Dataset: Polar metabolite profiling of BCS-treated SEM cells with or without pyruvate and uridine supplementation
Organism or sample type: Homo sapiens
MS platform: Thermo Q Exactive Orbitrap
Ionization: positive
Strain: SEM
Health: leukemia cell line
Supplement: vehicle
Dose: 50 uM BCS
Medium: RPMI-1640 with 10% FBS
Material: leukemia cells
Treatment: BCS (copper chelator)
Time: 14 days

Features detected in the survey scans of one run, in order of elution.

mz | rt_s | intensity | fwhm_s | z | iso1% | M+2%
177.032 | 594 | 8.7e4 | 9 | - | - | -
300.200 | 594 | 5.4e4 | 16 | - | - | -
147.091 | 594 | 4.2e4 | 16 | - | - | -
128.143 | 596 | 3.7e5 | 174 | - | - | -
172.071 | 596 | 2.6e5 | 16 | - | - | -
716.150 | 596 | 2.0e5 | 10 | - | - | -
530.054 | 596 | 1.9e5 | 12 | - | - | -
272.137 | 596 | 8.4e4 | 12 | - | - | -
126.265 | 596 | 7.8e4 | 10 | - | - | -
442.034 | 596 | 6.4e4 | 9 | - | - | -
178.159 | 596 | 5.2e4 | 79 | - | - | -
106.086 | 596 | 4.3e4 | 10 | - | - | -
115.050 | 596 | 4.2e4 | 12 | - | - | -
306.074 | 597 | 5.2e5 | 10 | - | - | -
345.033 | 597 | 4.5e5 | 9 | - | - | -
475.093 | 597 | 4.0e5 | 13 | 1 | 25 | -
140.010 | 597 | 3.1e5 | 10 | - | - | -
491.089 | 597 | 1.7e5 | 9 | - | - | -
543.025 | 597 | 1.7e5 | 13 | - | - | -
190.048 | 597 | 1.1e5 | 21 | - | - | -
364.071 | 597 | 8.9e4 | 7 | - | - | -
649.089 | 597 | 7.2e4 | 9 | - | - | -
309.078 | 597 | 7.2e4 | 7 | - | - | -
252.049 | 597 | 6.3e4 | 27 | - | - | -
214.180 | 597 | 6.1e4 | 390 | - | - | -
127.112 | 597 | 4.3e4 | 41 | - | - | -
219.174 | 597 | 4.0e4 | 13 | - | - | -
356.085 | 599 | 2.0e5 | 10 | - | - | -
367.014 | 599 | 1.2e5 | 7 | - | - | -
310.111 | 599 | 9.9e4 | 15 | - | - | -
143.154 | 599 | 8.8e4 | 489 | - | - | -
155.010 | 599 | 8.5e4 | 12 | - | - | -
150.127 | 599 | 8.2e4 | 172 | - | - | -
256.175 | 599 | 8.1e4 | 284 | - | - | -
308.069 | 599 | 7.0e4 | 9 | - | - | -
160.096 | 599 | 6.2e4 | 77 | - | - | -
380.166 | 599 | 4.8e4 | 143 | - | - | -
277.200 | 599 | 4.4e4 | 9 | - | - | -
195.003 | 600 | 6.1e5 | 12 | - | - | -
448.046 | 600 | 2.2e5 | 10 | - | - | -
250.998 | 600 | 1.9e5 | 18 | - | - | -
196.060 | 600 | 1.3e5 | 12 | - | - | -
280.102 | 600 | 1.1e5 | 18 | - | - | -
272.979 | 600 | 1.0e5 | 9 | - | - | -
172.116 | 600 | 8.7e4 | 109 | - | - | -
218.078 | 600 | 7.5e4 | 7 | - | - | -
328.123 | 600 | 7.0e4 | 10 | - | - | -
128.070 | 600 | 5.9e4 | 186 | - | - | -
460.202 | 600 | 5.6e4 | 196 | - | - | -
235.169 | 600 | 4.3e4 | 18 | - | - | -
234.108 | 602 | 1.3e5 | 17 | - | - | -
284.196 | 602 | 1.0e5 | 36 | - | - | -
932.094 | 602 | 8.7e4 | 9 | - | - | -
271.103 | 602 | 8.2e4 | 12 | - | - | -
134.081 | 602 | 7.4e4 | 9 | - | - | -
647.454 | 602 | 7.3e4 | 23 | - | - | -
265.103 | 602 | 7.3e4 | 61 | - | - | -
148.097 | 602 | 6.6e4 | 157 | - | - | -
169.122 | 602 | 6.3e4 | 15 | - | - | -
216.984 | 602 | 6.3e4 | 7 | - | - | -
532.439 | 602 | 5.9e4 | 86 | - | - | -
326.252 | 602 | 5.4e4 | 38 | - | - | -
680.472 | 602 | 5.4e4 | 182 | - | - | -
367.003 | 602 | 5.2e4 | 12 | - | - | -
193.158 | 602 | 4.8e4 | 233 | - | - | -
98.096 | 602 | 4.5e4 | 42 | - | - | -
428.082 | 602 | 4.3e4 | 15 | - | - | -
120.065 | 603 | 5.1e5 | 16 | - | - | -
102.128 | 603 | 4.4e5 | 158 | - | - | -
459.069 | 603 | 3.2e5 | 16 | - | - | -
224.076 | 603 | 1.5e5 | 26 | - | - | -
622.028 | 603 | 8.1e4 | 7 | - | - | -
214.071 | 603 | 7.8e4 | 25 | - | - | -
167.081 | 603 | 7.5e4 | 21 | - | - | -
156.029 | 603 | 6.3e4 | 17 | - | - | -
295.210 | 603 | 6.1e4 | 477 | - | - | -
499.061 | 603 | 4.9e4 | 15 | - | - | -
609.114 | 603 | 4.9e4 | 12 | - | - | -
193.133 | 603 | 4.6e4 | 110 | - | - | -
274.274 | 603 | 4.5e4 | 35 | - | - | -
664.453 | 603 | 4.5e4 | 35 | - | - | -
128.034 | 603 | 4.3e4 | 10 | - | - | -
233.076 | 603 | 4.0e4 | 15 | - | - | -
320.059 | 605 | 4.6e5 | 19 | 1 | 14 | -
205.081 | 605 | 3.6e5 | 10 | - | - | -
303.081 | 605 | 1.5e5 | 13 | - | - | -
431.070 | 605 | 1.4e5 | 9 | - | - | -
275.134 | 605 | 1.3e5 | 9 | - | - | -
72.044 | 605 | 7.6e4 | 21 | - | - | -
156.102 | 605 | 4.8e4 | 459 | - | - | -
141.018 | 605 | 4.6e4 | 53 | - | - | -
256.030 | 605 | 4.5e4 | 17 | - | - | -
195.138 | 605 | 4.4e4 | 389 | - | - | -
293.174 | 605 | 4.3e4 | 470 | - | - | -
152.070 | 605 | 4.2e4 | 13 | - | - | -
320.107 | 606 | 6.0e5 | 11 | 1 | 13 | -
233.026 | 606 | 2.4e5 | 12 | - | - | -
174.039 | 606 | 1.8e5 | 18 | - | - | -
232.081 | 606 | 1.6e5 | 18 | - | - | -
276.118 | 606 | 1.5e5 | 24 | - | - | -
611.096 | 606 | 1.3e5 | 14 | - | - | -
491.031 | 606 | 1.1e5 | 15 | - | - | -
235.056 | 606 | 7.9e4 | 23 | - | - | -
273.119 | 606 | 7.8e4 | 17 | - | - | -
167.068 | 606 | 7.0e4 | 10 | - | - | -
97.028 | 606 | 6.5e4 | 6 | - | - | -
465.990 | 606 | 6.2e4 | 12 | - | - | -
212.164 | 606 | 5.9e4 | 179 | - | - | -
308.090 | 606 | 5.9e4 | 23 | - | - | -
758.212 | 606 | 5.8e4 | 475 | - | - | -
344.107 | 606 | 5.4e4 | 23 | - | - | -
276.070 | 606 | 5.3e4 | 21 | - | - | -
279.092 | 606 | 5.3e4 | 96 | - | - | -
235.153 | 606 | 5.0e4 | 480 | - | - | -
210.060 | 608 | 6.0e5 | 15 | 1 | 8 | -
192.050 | 608 | 4.7e5 | 17 | - | - | -
855.056 | 608 | 2.1e5 | 9 | - | - | -
325.042 | 608 | 1.7e5 | 9 | - | - | -
212.043 | 608 | 1.5e5 | 9 | - | - | -
506.012 | 608 | 1.2e5 | 17 | - | - | -
642.028 | 608 | 1.1e5 | 12 | - | - | -
450.004 | 608 | 9.7e4 | 14 | - | - | -
877.036 | 608 | 9.4e4 | 8 | - | - | -
178.071 | 608 | 9.3e4 | 14 | - | - | -
315.058 | 608 | 5.9e4 | 11 | - | - | -
471.999 | 608 | 5.6e4 | 14 | - | - | -
660.039 | 608 | 5.5e4 | 8 | - | - | -
112.050 | 608 | 5.0e4 | 15 | - | - | -
132.077 | 608 | 5.0e4 | 6 | - | - | -
223.063 | 608 | 4.9e4 | 35 | - | - | -
414.058 | 608 | 4.7e4 | 11 | - | - | -
323.107 | 609 | 1.5e5 | 17 | - | - | -
625.110 | 609 | 1.1e5 | 12 | - | - | -
237.169 | 609 | 9.5e4 | 483 | - | - | -
965.092 | 609 | 7.9e4 | 11 | - | - | -
374.040 | 609 | 6.0e4 | 6 | - | - | -
175.090 | 609 | 5.7e4 | 461 | - | - | -
296.096 | 609 | 5.3e4 | 20 | - | - | -
133.086 | 609 | 5.3e4 | 41 | - | - | -
322.123 | 609 | 5.1e4 | 15 | - | - | -
294.081 | 609 | 4.5e4 | 13 | - | - | -
191.066 | 611 | 5.9e5 | 20 | 1 | 7 | -
138.055 | 611 | 4.3e5 | 12 | - | - | -
337.086 | 611 | 2.7e5 | 27 | - | - | -
405.007 | 611 | 1.4e5 | 12 | - | - | -
186.062 | 611 | 1.3e5 | 15 | - | - | -
451.117 | 611 | 1.0e5 | 14 | - | - | -
168.065 | 611 | 9.6e4 | 12 | - | - | -
422.034 | 611 | 9.0e4 | 12 | - | - | -
292.113 | 611 | 6.9e4 | 30 | - | - | -
126.055 | 611 | 4.7e4 | 23 | - | - | -
304.065 | 611 | 4.1e4 | 20 | - | - | -
133.101 | 611 | 4.1e4 | 44 | - | - | -
630.066 | 612 | 4.1e5 | 12 | 1 | 22 | -
230.065 | 612 | 2.7e5 | 14 | - | - | -
260.052 | 612 | 2.1e5 | 11 | - | - | -
652.048 | 612 | 1.1e5 | 12 | - | - | -
360.112 | 612 | 1.0e5 | 20 | - | - | -
319.075 | 612 | 9.3e4 | 17 | - | - | -
141.041 | 612 | 8.5e4 | 14 | - | - | -
322.016 | 612 | 8.1e4 | 20 | - | - | -
912.158 | 612 | 7.0e4 | 8 | - | - | -
298.077 | 612 | 6.6e4 | 9 | - | - | -
646.038 | 612 | 5.1e4 | 9 | - | - | -
340.026 | 614 | 4.9e5 | 17 | 1 | 10 | -
615.149 | 614 | 2.3e5 | 12 | - | - | -
244.190 | 614 | 2.0e5 | 444 | - | - | -
324.057 | 614 | 1.7e5 | 12 | - | - | -
365.067 | 614 | 1.5e5 | 24 | - | - | -
255.064 | 614 | 1.4e5 | 11 | - | - | -
255.008 | 614 | 1.1e5 | 20 | - | - | -
337.030 | 614 | 5.4e4 | 23 | - | - | -
114.111 | 614 | 4.1e4 | 9 | - | - | -
350.070 | 615 | 2.0e5 | 55 | - | - | -
457.302 | 615 | 4.6e4 | 133 | - | - | -
173.056 | 617 | 7.6e4 | 33 | - | - | -
322.075 | 617 | 7.3e4 | 26 | - | - | -
307.076 | 617 | 6.2e4 | 8 | - | - | -
174.998 | 617 | 5.2e4 | 24 | - | - | -
351.042 | 617 | 5.1e4 | 8 | - | - | -
208.044 | 617 | 4.9e4 | 15 | - | - | -
757.080 | 618 | 2.0e5 | 12 | 1 | 30 | -
241.031 | 618 | 1.4e5 | 11 | - | - | -
249.045 | 620 | 6.0e5 | 12 | - | - | -
248.123 | 620 | 1.7e5 | 20 | - | - | -
235.092 | 620 | 1.1e5 | 14 | - | - | -
251.041 | 620 | 4.4e4 | 8 | - | - | -
349.134 | 620 | 4.4e4 | 6 | - | - | -
231.011 | 622 | 2.4e5 | 12 | - | - | -
209.003 | 622 | 1.3e5 | 12 | - | - | -
187.071 | 622 | 7.2e4 | 12 | - | - | -
252.992 | 622 | 5.6e4 | 12 | - | - | -
401.058 | 622 | 4.9e4 | 9 | - | - | -
271.027 | 622 | 4.7e4 | 8 | - | - | -
414.075 | 622 | 4.7e4 | 9 | - | - | -
248.076 | 622 | 4.7e4 | 20 | - | - | -
246.985 | 622 | 4.3e4 | 9 | - | - | -
213.048 | 622 | 4.3e4 | 15 | - | - | -
278.086 | 623 | 2.2e5 | 6 | - | - | -
321.091 | 623 | 1.7e5 | 6 | - | - | -
295.112 | 623 | 1.4e5 | 30 | - | - | -
347.165 | 623 | 7.1e4 | 12 | - | - | -
324.091 | 623 | 6.9e4 | 23 | - | - | -
260.076 | 623 | 6.2e4 | 23 | - | - | -
204.134 | 623 | 5.0e4 | 11 | - | - | -
277.138 | 623 | 4.7e4 | 9 | - | - | -
250.050 | 625 | 5.5e4 | 35 | - | - | -
180.044 | 625 | 4.3e4 | 17 | - | - | -
88.112 | 626 | 4.8e5 | 99 | - | - | -
349.053 | 626 | 2.8e5 | 12 | - | - | -
137.046 | 626 | 1.6e5 | 14 | - | - | -
390.062 | 626 | 1.3e5 | 37 | - | - | -
371.034 | 626 | 6.5e4 | 9 | - | - | -
394.010 | 626 | 4.9e4 | 8 | - | - | -
347.227 | 626 | 4.8e4 | 8 | - | - | -
233.041 | 626 | 4.4e4 | 9 | - | - | -
146.165 | 628 | 4.1e5 | 17 | - | - | -
164.008 | 628 | 2.8e5 | 14 | - | - | -
232.140 | 628 | 1.6e5 | 12 | - | - | -
283.044 | 628 | 1.3e5 | 12 | - | - | -
220.003 | 628 | 1.1e5 | 15 | - | - | -
185.990 | 628 | 7.3e4 | 12 | - | - | -
305.026 | 628 | 7.2e4 | 9 | - | - | -
241.985 | 628 | 7.1e4 | 11 | - | - | -
569.052 | 628 | 6.5e4 | 12 | - | - | -
343.010 | 628 | 4.8e4 | 8 | - | - | -
221.076 | 629 | 2.5e5 | 15 | - | - | -
129.138 | 629 | 1.1e5 | 17 | - | - | -
205.035 | 629 | 4.7e4 | 9 | - | - | -
262.103 | 631 | 1.2e5 | 35 | - | - | -
89.107 | 631 | 8.2e4 | 34 | - | - | -
176.139 | 631 | 4.5e4 | 24 | - | - | -
221.138 | 631 | 4.2e4 | 24 | - | - | -
184.064 | 635 | 1.4e5 | 15 | - | - | -
70.065 | 635 | 5.7e4 | 15 | - | - | -
89.071 | 635 | 5.1e4 | 287 | - | - | -
142.122 | 635 | 4.9e4 | 471 | - | - | -
335.072 | 637 | 6.1e5 | 9 | 1 | 9 | -
357.054 | 637 | 1.3e5 | 11 | - | - | -
314.074 | 637 | 1.1e5 | 12 | - | - | -
184.080 | 637 | 1.1e5 | 12 | - | - | -
245.112 | 637 | 1.0e5 | 11 | - | - | -
164.084 | 637 | 9.2e4 | 58 | - | - | -
332.060 | 637 | 7.7e4 | 37 | - | - | -
128.034 | 637 | 6.9e4 | 11 | - | - | -
319.159 | 637 | 6.9e4 | 11 | - | - | -
250.056 | 637 | 6.3e4 | 11 | - | - | -
323.107 | 637 | 5.3e4 | 12 | - | - | -
342.101 | 637 | 4.8e4 | 27 | - | - | -
184.140 | 637 | 4.2e4 | 12 | - | - | -
104.070 | 638 | 4.8e5 | 96 | - | - | -
232.042 | 638 | 3.7e5 | 14 | - | - | -
248.087 | 638 | 3.2e5 | 12 | - | - | -
234.076 | 638 | 2.7e5 | 15 | - | - | -
192.050 | 638 | 2.3e5 | 14 | - | - | -
132.065 | 638 | 2.3e5 | 9 | - | - | -
281.029 | 638 | 2.1e5 | 11 | - | - | -
290.145 | 638 | 2.0e5 | 11 | - | - | -
174.039 | 638 | 1.6e5 | 14 | - | - | -
243.026 | 638 | 1.6e5 | 12 | - | - | -
258.109 | 638 | 1.6e5 | 6 | - | - | -
475.093 | 638 | 1.5e5 | 12 | 1 | 38 | -
133.061 | 638 | 1.4e5 | 17 | - | - | -
214.032 | 638 | 1.3e5 | 15 | - | - | -
283.018 | 638 | 1.3e5 | 9 | - | - | -
170.057 | 638 | 1.2e5 | 18 | - | - | -
280.065 | 638 | 1.1e5 | 9 | - | - | -
368.080 | 638 | 9.0e4 | 38 | - | - | -
233.026 | 638 | 8.4e4 | 11 | - | - | -
285.093 | 638 | 8.2e4 | 17 | - | - | -
338.340 | 638 | 8.2e4 | 18 | - | - | -
387.069 | 638 | 7.9e4 | 8 | - | - | -
219.133 | 638 | 6.3e4 | 8 | - | - | -
347.057 | 638 | 5.6e4 | 24 | - | - | -
305.108 | 638 | 5.5e4 | 9 | - | - | -
346.086 | 638 | 5.2e4 | 9 | - | - | -
246.000 | 638 | 4.5e4 | 12 | - | - | -
152.070 | 638 | 4.2e4 | 47 | - | - | -
337.030 | 640 | 2.7e5 | 11 | 1 | 13 | -
338.075 | 640 | 2.2e5 | 9 | - | - | -
386.094 | 640 | 2.1e5 | 9 | - | - | -
348.068 | 640 | 2.1e5 | 12 | - | - | -
391.100 | 640 | 2.0e5 | 8 | - | - | -
383.114 | 640 | 1.9e5 | 9 | - | - | -
156.042 | 640 | 1.9e5 | 12 | - | - | -
230.027 | 640 | 1.4e5 | 14 | - | - | -
296.063 | 640 | 1.2e5 | 11 | - | - | -
478.081 | 640 | 1.2e5 | 15 | - | - | -
386.144 | 640 | 9.9e4 | 6 | - | - | -
198.097 | 640 | 8.4e4 | 11 | - | - | -
339.101 | 640 | 8.4e4 | 14 | - | - | -
157.080 | 640 | 8.2e4 | 41 | - | - | -
368.099 | 640 | 8.2e4 | 30 | - | - | -
261.120 | 640 | 7.8e4 | 15 | - | - | -
219.026 | 640 | 7.7e4 | 6 | - | - | -
308.089 | 640 | 6.5e4 | 33 | - | - | -
386.991 | 640 | 6.4e4 | 14 | - | - | -
260.043 | 640 | 6.3e4 | 12 | - | - | -
507.101 | 640 | 6.3e4 | 11 | - | - | -
414.969 | 640 | 6.3e4 | 8 | - | - | -
164.091 | 640 | 5.3e4 | 53 | - | - | -
209.077 | 640 | 4.9e4 | 27 | - | - | -
309.040 | 640 | 4.7e4 | 61 | - | - | -
414.058 | 640 | 4.3e4 | 8 | - | - | -
309.014 | 640 | 4.3e4 | 9 | - | - | -
301.070 | 640 | 4.3e4 | 14 | - | - | -
184.048 | 641 | 6.0e5 | 9 | - | - | -
347.070 | 641 | 2.3e5 | 15 | - | - | -
364.097 | 641 | 2.1e5 | 15 | 1 | 17 | -
329.060 | 641 | 1.2e5 | 11 | - | - | -
301.015 | 641 | 1.1e5 | 12 | - | - | -
365.008 | 641 | 9.0e4 | 12 | - | - | -
398.991 | 641 | 8.9e4 | 14 | - | - | -
319.019 | 641 | 7.5e4 | 12 | - | - | -
390.103 | 641 | 5.9e4 | 6 | - | - | -
155.045 | 641 | 5.1e4 | 58 | - | - | -
299.036 | 643 | 2.8e5 | 9 | - | - | -
369.052 | 643 | 1.9e5 | 11 | - | - | -
142.948 | 643 | 9.1e4 | 21 | - | - | -
315.010 | 643 | 8.1e4 | 9 | - | - | -
262.139 | 643 | 7.8e4 | 11 | - | - | -
277.054 | 644 | 1.6e5 | 12 | - | - | -
294.081 | 644 | 6.6e4 | 20 | - | - | -
304.160 | 644 | 5.9e4 | 14 | - | - | -
336.022 | 644 | 4.3e4 | 20 | - | - | -
278.086 | 646 | 5.1e5 | 6 | - | - | -
231.097 | 646 | 5.1e5 | 6 | - | - | -
321.091 | 646 | 3.6e5 | 6 | - | - | -
102.055 | 646 | 3.4e5 | 71 | - | - | -
277.102 | 646 | 3.2e5 | 11 | - | - | -
84.044 | 646 | 2.7e5 | 15 | - | - | -
249.108 | 646 | 2.3e5 | 8 | - | - | -
303.081 | 646 | 1.8e5 | 8 | - | - | -
232.081 | 646 | 1.4e5 | 15 | - | - | -
319.076 | 646 | 1.1e5 | 11 | - | - | -
260.076 | 646 | 1.1e5 | 8 | - | - | -
324.091 | 646 | 9.5e4 | 27 | - | - | -
259.092 | 646 | 9.2e4 | 17 | - | - | -
508.071 | 646 | 8.0e4 | 18 | - | - | -
171.076 | 646 | 7.5e4 | 29 | - | - | -
322.075 | 646 | 7.5e4 | 27 | - | - | -
273.071 | 646 | 6.5e4 | 12 | - | - | -
185.092 | 646 | 5.8e4 | 20 | - | - | -
289.053 | 646 | 5.4e4 | 14 | - | - | -
233.076 | 646 | 4.9e4 | 15 | - | - | -
129.066 | 646 | 4.1e4 | 35 | - | - | -
389.128 | 648 | 1.6e5 | 12 | - | - | -
322.112 | 648 | 1.1e5 | 11 | - | - | -
447.066 | 649 | 5.6e5 | 11 | 1 | 13 | -
324.058 | 649 | 2.9e5 | 11 | - | - | -
112.050 | 649 | 6.1e4 | 12 | - | - | -
171.005 | 649 | 6.0e4 | 14 | - | - | -
346.039 | 651 | 9.1e4 | 9 | - | - | -
469.048 | 651 | 5.8e4 | 9 | - | - | -
164.128 | 652 | 9.1e4 | 35 | - | - | -
348.054 | 652 | 6.4e4 | 12 | - | - | -
261.071 | 652 | 6.0e4 | 11 | - | - | -
286.116 | 652 | 4.9e4 | 36 | - | - | -
192.987 | 652 | 4.2e4 | 14 | - | - | -
213.048 | 652 | 4.1e4 | 6 | - | - | -
389.078 | 654 | 3.1e5 | 12 | 1 | 14 | -
252.992 | 654 | 2.8e5 | 11 | - | - | -
181.008 | 654 | 1.9e5 | 11 | - | - | -
340.085 | 654 | 1.9e5 | 12 | - | - | -
313.028 | 654 | 1.6e5 | 12 | - | - | -
253.104 | 654 | 1.3e5 | 150 | - | - | -
268.966 | 654 | 7.1e4 | 11 | - | - | -
366.064 | 654 | 6.8e4 | 29 | - | - | -
482.995 | 654 | 6.6e4 | 12 | - | - | -
165.051 | 654 | 5.6e4 | 50 | - | - | -
414.949 | 654 | 5.3e4 | 9 | - | - | -
304.065 | 654 | 4.5e4 | 17 | - | - | -
346.122 | 654 | 4.2e4 | 8 | - | - | -
273.036 | 655 | 5.4e5 | 14 | 1 | 8 | -
367.096 | 655 | 5.1e5 | 30 | - | - | -
205.081 | 655 | 9.8e4 | 9 | - | - | -
447.017 | 655 | 8.0e4 | 8 | - | - | -
454.996 | 655 | 7.7e4 | 9 | - | - | -
291.047 | 655 | 6.0e4 | 9 | - | - | -
392.967 | 655 | 5.5e4 | 6 | - | - | -
489.084 | 655 | 5.4e4 | 11 | - | - | -
387.063 | 655 | 5.4e4 | 26 | - | - | -
209.153 | 655 | 5.0e4 | 421 | - | - | -
476.977 | 655 | 4.7e4 | 8 | - | - | -
405.052 | 655 | 4.7e4 | 11 | - | - | -
200.040 | 655 | 4.5e4 | 11 | - | - | -
225.071 | 655 | 4.2e4 | 9 | - | - | -
313.065 | 657 | 3.0e5 | 12 | 1 | 11 | -
349.086 | 657 | 2.5e5 | 14 | - | - | -
331.076 | 657 | 2.5e5 | 14 | 1 | 12 | -
246.984 | 657 | 2.4e5 | 11 | - | - | -
442.061 | 657 | 1.3e5 | 9 | - | - | -
293.097 | 657 | 1.0e5 | 46 | - | - | -
190.034 | 657 | 5.9e4 | 11 | - | - | -
334.075 | 658 | 1.4e5 | 11 | - | - | -
260.196 | 658 | 1.2e5 | 15 | - | - | -
254.086 | 658 | 7.4e4 | 11 | - | - | -
200.164 | 658 | 5.1e4 | 467 | - | - | -
208.045 | 658 | 5.1e4 | 9 | - | - | -
627.944 | 660 | 3.3e5 | 14 | 1 | 25 | 20
